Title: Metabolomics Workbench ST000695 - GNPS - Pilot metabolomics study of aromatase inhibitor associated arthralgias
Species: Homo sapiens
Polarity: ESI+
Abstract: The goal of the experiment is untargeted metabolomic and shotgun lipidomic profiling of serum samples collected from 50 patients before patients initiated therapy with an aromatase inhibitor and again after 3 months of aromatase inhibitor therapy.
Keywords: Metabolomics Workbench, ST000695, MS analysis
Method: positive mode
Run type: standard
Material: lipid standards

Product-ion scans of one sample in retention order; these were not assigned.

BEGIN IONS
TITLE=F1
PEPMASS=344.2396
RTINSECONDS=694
327.201 15
327.079 100
327.003 3
326.231 10
308.222 4
251.203 3
251.048 4
240.158 3
233.036 4
215.025 5
174.990 2
153.070 3
152.063 4
133.085 3
98.985 3
END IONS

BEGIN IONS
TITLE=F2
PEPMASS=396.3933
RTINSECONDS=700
396.395 46
379.308 6
379.231 68
378.189 5
361.226 6
351.236 8
343.230 9
336.182 3
325.219 11
261.150 8
250.187 5
249.078 5
217.142 6
187.099 2
159.101 3
159.066 3
149.023 53
119.070 2
115.074 5
113.132 3
101.060 45
87.046 5
71.087 3
59.063 100
END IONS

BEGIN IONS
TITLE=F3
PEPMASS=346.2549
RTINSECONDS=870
329.266 6
329.254 5
329.230 7
329.209 11
329.182 4
329.085 26
329.005 32
328.251 63
311.213 6
310.238 51
304.234 5
286.220 100
253.001 5
251.002 6
242.233 5
235.204 13
230.208 4
217.194 5
200.031 3
176.989 4
174.992 11
121.099 3
117.073 11
98.984 13
76.041 6
75.027 18
67.060 3
59.063 17
END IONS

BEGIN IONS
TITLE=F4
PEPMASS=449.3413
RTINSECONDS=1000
449.339 100
432.310 3
414.295 3
389.204 2
389.061 2
369.295 2
361.034 2
345.236 3
293.003 2
284.956 3
255.119 2
255.100 4
255.079 2
254.973 4
254.086 1
239.000 3
232.996 4
217.017 1
213.109 3
197.042 3
196.039 5
195.036 12
116.967 5
59.063 59
END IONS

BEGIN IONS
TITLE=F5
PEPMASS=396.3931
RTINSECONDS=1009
396.393 37
379.347 5
379.299 5
379.242 38
379.208 20
378.191 6
361.310 3
361.223 10
351.238 12
343.232 7
336.066 3
325.219 8
295.195 3
277.025 4
261.150 11
250.184 4
249.189 3
217.142 6
195.037 3
187.098 4
175.130 4
159.103 6
149.023 46
115.075 6
101.060 38
87.044 6
71.088 4
59.062 100
END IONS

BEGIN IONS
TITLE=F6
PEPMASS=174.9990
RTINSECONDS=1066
175.001 15
157.974 45
151.985 4
144.954 8
134.959 9
133.975 100
126.968 4
116.948 22
114.980 4
113.985 3
102.968 2
98.962 14
91.965 3
89.985 7
85.941 6
75.946 2
74.963 43
74.939 2
73.955 5
57.937 29
END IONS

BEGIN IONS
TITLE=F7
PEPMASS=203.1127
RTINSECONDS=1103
186.112 2
185.089 5
179.980 5
173.111 3
162.006 15
161.968 63
161.066 17
161.032 8
159.991 6
157.975 4
155.084 5
143.055 65
143.018 32
138.952 4
130.961 7
125.067 2
125.029 2
120.941 11
119.019 13
117.978 7
111.004 8
102.955 24
101.947 3
101.008 100
84.000 3
82.998 87
61.930 10
END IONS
